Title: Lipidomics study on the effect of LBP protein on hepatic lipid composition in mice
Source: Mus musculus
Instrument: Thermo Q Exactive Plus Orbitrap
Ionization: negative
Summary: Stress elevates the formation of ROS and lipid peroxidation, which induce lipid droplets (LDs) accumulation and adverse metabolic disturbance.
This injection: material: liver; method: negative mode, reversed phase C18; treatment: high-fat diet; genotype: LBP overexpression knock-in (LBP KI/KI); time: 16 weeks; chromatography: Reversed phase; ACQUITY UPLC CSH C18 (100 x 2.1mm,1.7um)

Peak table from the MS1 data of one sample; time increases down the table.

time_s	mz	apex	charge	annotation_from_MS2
1003	902.813	5.9e5	1
1003	876.798	5.6e5	1
1018	276.797	2.1e6	-
1018	380.711	6.8e5	-
1018	211.881	6.6e5	-
1018	293.174	6.1e5	-	C17H25O4-
1018	588.688	3.4e5	-
1019	930.845	2.2e6	1
1019	956.861	8.6e5	1
1019	262.878	5.4e5	-
1019	920.816	3.2e5	-
1020	904.829	2.0e6	1
1029	918.845	6.1e5	1
1030	262.878	6.4e5	-
1031	276.797	2.3e6	-
1031	211.881	8.2e5	-
1034	316.946	5.0e5	1
1035	932.860	1.6e6	1
1035	958.876	6.8e5	1
1035	922.832	3.7e5	-
1038	248.971	7.2e5	-
1038	379.266	3.2e5	-
1042	444.640	3.0e6	-
1042	446.637	1.7e6	1
1042	352.705	8.4e5	-
1042	211.881	7.8e5	-
1042	354.702	7.6e5	-
1042	262.878	6.5e5	-
1042	356.700	4.3e5	-
1044	276.797	2.3e6	-
1045	384.933	3.4e5	1
1112	249.976	1.5e6	-
1131	287.745	4.0e5	-
1131	289.742	3.5e5	-
1132	471.615	6.9e5	-
1132	379.680	6.7e5	-
1132	492.106	5.1e5	-
1132	381.677	4.0e5	-
1132	563.550	3.6e5	-
1136	265.146	2.5e6	-
1144	266.150	3.4e5	-
1149	239.948	4.2e5	-
1150	494.103	5.2e5	-
1189	333.133	3.4e5	-
1208	235.924	9.0e5	-
1212	444.640	2.1e6	-
1212	446.637	1.2e6	-
1212	448.636	8.5e5	-
1212	356.700	3.5e5	-
1214	380.712	1.9e6	-
1214	262.767	3.4e5	1
1218	231.930	1.1e6	-
1222	299.917	4.5e5	1
1225	306.917	5.8e5	1
1225	439.885	3.8e5	1
1225	238.930	3.4e5	-
1226	367.904	9.4e5	1
1226	435.891	6.9e5	1
1226	442.891	6.1e5	1
1226	503.878	5.6e5	1
1226	374.904	4.8e5	1
1226	387.112	3.5e5	-
1227	588.688	4.7e5	-
1230	510.878	6.6e5	1
1230	578.866	5.8e5	-
1231	714.840	4.1e5	-
1231	571.866	3.6e5	-
1231	639.853	3.1e5	-
1234	646.853	4.6e5	-
1234	782.827	3.1e5	-
1236	452.920	4.5e6	1
1236	520.907	4.2e6	1
1236	316.946	4.1e6	1
1236	384.933	3.6e6	-
1236	248.959	3.1e6	1
1236	792.856	1.2e6	1
1236	672.856	6.3e5	-
1237	588.895	3.8e6	1
1237	656.882	2.4e6	1
1237	860.843	8.1e5	1
1237	740.843	4.7e5	1
1238	724.869	1.8e6	1
1238	928.831	4.7e5	1
1238	718.852	4.6e5	1
1240	604.869	8.0e5	-
1240	468.894	6.1e5	-
1240	400.907	3.1e5	-
1241	808.830	3.5e5	-
1242	536.881	6.9e5	-
1242	666.837	4.6e5	1
1242	734.824	3.7e5	-
1244	650.865	5.9e5	-
1244	786.839	3.2e5	-
1246	514.890	8.2e5	1
1246	598.850	5.3e5	-
1248	394.888	1.5e6	-
1248	582.878	6.8e5	-
1249	362.939	5.9e5	1
1249	462.876	5.8e5	1
1249	530.863	5.0e5	1
1249	294.951	3.6e5	1
1255	326.901	5.1e5	1
1259	316.737	3.1e6	-
1259	318.735	1.4e6	-
1346	336.857	3.7e5	-
